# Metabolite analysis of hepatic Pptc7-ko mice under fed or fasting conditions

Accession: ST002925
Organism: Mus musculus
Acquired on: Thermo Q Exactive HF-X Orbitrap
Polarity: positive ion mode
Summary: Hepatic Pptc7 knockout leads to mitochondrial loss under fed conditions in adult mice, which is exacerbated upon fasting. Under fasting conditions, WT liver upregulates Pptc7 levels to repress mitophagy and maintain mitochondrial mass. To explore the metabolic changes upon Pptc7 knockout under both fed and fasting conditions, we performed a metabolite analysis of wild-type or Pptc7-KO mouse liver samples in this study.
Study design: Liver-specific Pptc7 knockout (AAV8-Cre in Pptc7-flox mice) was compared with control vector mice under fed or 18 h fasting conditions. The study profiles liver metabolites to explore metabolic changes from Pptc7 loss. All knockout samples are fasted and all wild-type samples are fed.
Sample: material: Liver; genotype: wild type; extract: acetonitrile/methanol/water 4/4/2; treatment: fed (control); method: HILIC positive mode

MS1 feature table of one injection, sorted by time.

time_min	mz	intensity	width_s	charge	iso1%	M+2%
9.59	218.1135	4.7e5	5	-	-	-
9.59	240.0953	4.6e5	5	-	-	-
9.59	828.5515	4.3e5	4	-	-	-
9.59	201.0869	3.8e5	6	-	-	-
9.60	107.9671	7.2e5	33	-	-	-
9.62	160.0369	3.2e6	6	1	11	-
9.62	663.4535	3.1e6	45	-	-	-
9.62	225.2072	9.2e5	41	-	-	-
9.62	680.4799	5.7e5	44	1	46	-
9.62	201.1960	4.8e5	33	-	-	-
9.62	665.4603	3.7e5	39	-	-	-
9.63	688.1560	9.7e5	5	1	30	8
9.63	104.1762	6.0e5	4	-	-	-
9.63	148.9933	5.0e5	40	-	-	-
9.63	104.0379	4.6e5	3	-	-	-
9.63	116.1072	3.7e5	16	-	-	-
9.63	710.1378	3.2e5	4	1	33	-
9.68	74.0971	1.9e6	38	1	6	-
9.69	410.1048	2.7e5	4	-	-	-
9.70	198.0872	2.5e6	7	-	-	-
9.70	124.0871	8.8e5	23	-	-	-
9.70	455.1262	5.0e5	4	1	20	-
9.70	804.5514	4.4e5	6	-	-	-
9.70	164.1281	4.0e5	8	-	-	-
9.71	174.1236	1.5e6	6	1	6	-
9.71	158.1287	5.0e5	8	-	-	-
9.72	148.0344	1.4e6	11	-	-	-
9.72	95.0609	7.0e5	10	-	-	-
9.72	163.0477	3.8e5	5	-	-	-
9.72	270.1123	3.3e5	6	-	-	-
9.73	138.0552	1.1e6	10	-	-	-
9.74	105.0679	3.0e5	5	-	-	-
9.77	160.0343	1.8e6	5	1	5	-
9.77	255.0650	6.6e5	4	-	-	-
9.77	214.0384	2.8e5	5	-	-	-
9.79	205.0253	3.0e6	4	-	-	-
9.79	157.0971	1.1e6	5	1	10	-
9.79	778.5151	8.8e5	5	1	47	-
9.79	418.2797	4.0e5	3	1	16	-
9.79	277.0469	3.0e5	6	-	-	-
9.79	796.5237	3.0e5	6	-	-	-
9.80	685.4354	9.1e5	36	1	43	-
9.80	227.0070	6.4e5	4	-	-	-
9.80	228.0864	6.3e5	6	-	-	-
9.80	133.0608	2.6e5	5	-	-	-
9.81	473.2644	4.0e5	24	-	-	-
9.81	181.0082	2.8e5	8	-	-	-
9.81	118.1697	2.8e5	10	-	-	-
9.82	86.0970	1.0e6	5	-	-	-
9.83	721.5067	1.5e6	14	1	49	14
9.83	107.9671	5.3e5	10	-	-	-
9.83	211.0122	4.8e5	6	-	-	-
9.83	221.0032	4.7e5	6	-	-	-
9.83	132.0656	3.9e5	5	-	-	-
9.83	766.5162	3.3e5	4	1	73	-
9.83	80.0501	3.1e5	10	-	-	-
9.84	780.5516	2.1e6	6	1	43	-
9.84	155.0426	1.3e6	5	-	-	-
9.84	136.0618	1.1e6	15	-	-	-
9.84	169.9857	1.1e6	2	-	-	-
9.84	828.5508	8.6e5	6	1	43	26
9.84	804.5509	8.4e5	5	1	47	-
9.84	191.0401	5.7e5	2	-	-	-
9.84	145.0971	5.4e5	6	-	-	-
9.84	179.1178	5.3e5	20	-	-	-
9.84	212.9915	4.3e5	2	-	-	-
9.84	808.5816	3.2e5	6	-	-	-
9.84	518.3218	2.9e5	6	-	-	-
9.84	288.1438	2.9e5	6	-	-	-
9.84	298.1647	2.9e5	6	-	-	-
9.84	211.9963	2.9e5	2	-	-	-
9.84	174.0137	2.7e5	3	-	-	-
9.85	143.0815	1.3e6	5	1	7	-
9.85	304.1752	3.3e5	6	-	-	-
9.86	372.2378	2.4e6	6	1	21	-
9.86	123.0554	1.1e6	8	1	7	-
9.88	978.3199	1.3e6	4	1	41	14
9.89	86.0970	9.5e5	8	-	-	-
9.89	416.2640	4.3e5	7	1	25	-
9.89	69.0454	3.8e5	29	-	-	-
9.89	120.0809	3.0e5	18	-	-	-
9.90	176.1644	1.7e6	18	1	11	-
9.90	144.9821	1.4e6	7	1	4	42
9.90	190.0256	1.3e6	4	-	-	-
9.90	976.3049	1.2e6	4	1	42	-
9.90	153.0328	6.9e5	5	-	-	-
9.90	111.0920	3.7e5	40	-	-	-
9.90	105.0373	3.0e5	8	-	-	-
9.91	320.2065	6.2e5	10	1	21	-
9.91	261.1443	5.5e5	5	-	-	-
9.91	111.0556	5.4e5	15	-	-	-
9.91	101.0714	4.6e5	29	-	-	-
9.91	241.1545	3.8e5	27	-	-	-
9.91	366.1910	3.6e5	8	-	-	-
9.91	157.1699	3.6e5	16	-	-	-
9.92	274.2738	8.1e5	32	-	-	-
9.92	950.2893	7.8e5	3	1	51	-
9.92	974.2890	6.5e5	4	1	50	-
9.92	288.2895	3.7e5	35	-	-	-
9.92	708.5124	3.4e5	15	1	57	-
